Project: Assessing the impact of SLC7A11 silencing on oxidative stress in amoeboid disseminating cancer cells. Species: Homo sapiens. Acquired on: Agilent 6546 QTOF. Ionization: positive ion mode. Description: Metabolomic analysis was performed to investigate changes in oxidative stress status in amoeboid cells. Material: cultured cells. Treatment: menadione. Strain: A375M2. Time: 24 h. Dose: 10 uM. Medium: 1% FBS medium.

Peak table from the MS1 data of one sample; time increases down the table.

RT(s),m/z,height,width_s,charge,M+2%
576,558.491,7.2e3,12,-,-
576,438.090,7.2e3,12,-,-
576,437.145,7.1e3,13,1,-
576,184.041,6.4e3,12,-,-
576,1291.318,6.4e3,10,1,-
576,1181.299,5.3e3,13,1,-
576,270.057,5.2e3,13,-,-
577,212.036,3.3e4,13,1,-
577,1329.265,2.5e4,12,1,36
577,581.214,2.4e4,8,-,-
577,1279.767,2.1e4,7,1,30
577,113.004,1.7e4,12,-,-
577,512.338,1.7e4,9,1,-
577,611.481,1.6e4,6,1,-
577,216.121,1.4e4,10,-,-
577,358.103,1.4e4,12,1,-
577,364.145,1.2e4,5,-,-
577,1313.295,1.2e4,11,-,-
577,558.462,1.2e4,8,-,-
577,130.049,1.1e4,12,-,-
577,669.485,9.4e3,6,-,-
577,186.057,9.2e3,12,-,-
577,1672.531,7.7e3,9,1,61
577,462.192,6.1e3,5,-,-
577,284.570,5.6e3,14,-,-
577,108.043,5.4e3,13,-,-
577,1352.241,5.4e3,14,1,-
578,446.235,2.4e4,5,1,-
578,416.109,2.3e4,13,-,-
578,427.261,1.6e4,6,3,-
578,289.173,1.5e4,9,1,-
578,169.096,1.4e4,8,-,-
578,243.167,1.4e4,11,-,-
578,290.579,1.1e4,15,-,-
578,326.075,9.2e3,9,-,-
578,520.795,8.8e3,7,2,-
578,386.549,6.6e3,12,-,-
578,1335.273,6.4e3,14,-,-
578,633.379,5.9e3,8,2,-
578,476.244,5.7e3,12,-,-
578,286.083,5.4e3,10,-,-
578,617.232,5.3e3,5,-,-
579,261.088,2.6e4,7,-,-
579,275.565,1.6e4,14,-,-
579,1159.315,1.2e4,13,-,-
579,410.095,1.0e4,10,-,-
579,411.220,9.8e3,4,-,-
579,758.105,9.7e3,16,1,-
579,584.164,9.6e3,13,-,-
579,156.064,9.5e3,13,-,-
579,471.081,8.2e3,15,-,-
579,213.534,7.4e3,14,-,-
579,262.576,6.7e3,15,-,-
579,480.277,6.5e3,4,-,-
580,810.037,1.4e4,18,1,-
580,311.064,1.4e4,7,-,-
580,147.090,1.0e4,7,-,-
580,523.142,9.3e3,13,-,-
580,197.988,8.7e3,14,-,-
580,277.077,8.3e3,6,-,-
580,985.999,8.1e3,17,1,-
580,250.153,8.0e3,7,-,-
581,311.155,2.9e4,9,-,-
581,341.075,2.4e4,6,1,-
581,794.070,1.8e4,19,1,28
581,451.211,1.4e4,6,1,-
581,350.203,1.1e4,7,2,-
581,618.111,1.1e4,11,1,-
581,317.541,7.0e3,19,-,-
581,136.060,5.1e3,47,-,-
581,397.533,5.1e3,18,-,-
582,283.070,1.8e4,6,-,-
582,213.071,1.5e4,8,-,-
582,405.522,1.5e4,18,-,-
582,778.105,1.4e4,19,-,-
582,624.127,8.1e3,9,-,-
582,954.066,5.6e3,19,-,-
582,800.086,5.4e3,20,-,-
583,251.100,2.5e4,7,1,-
583,490.261,9.6e3,6,-,-
583,372.217,8.2e3,6,2,-
584,429.140,2.8e4,8,1,-
584,476.303,1.3e4,5,-,-
584,326.114,1.2e4,8,1,-
584,360.235,9.0e3,7,-,-
584,816.053,7.9e3,8,1,-
584,497.231,6.7e3,4,-,-
584,171.111,6.4e3,7,-,-
584,765.407,6.4e3,6,-,-
585,521.303,1.5e4,5,1,-
585,188.028,1.0e4,21,-,-
586,513.805,2.6e4,8,2,-
586,556.364,1.3e4,5,1,-
586,140.949,9.2e3,35,-,-
587,356.142,7.8e3,6,-,-
588,1026.602,1.8e4,11,1,30
588,402.208,1.0e4,6,-,-
588,619.411,6.5e3,5,-,-
588,662.400,6.0e3,12,2,-
588,560.252,5.5e3,6,-,-
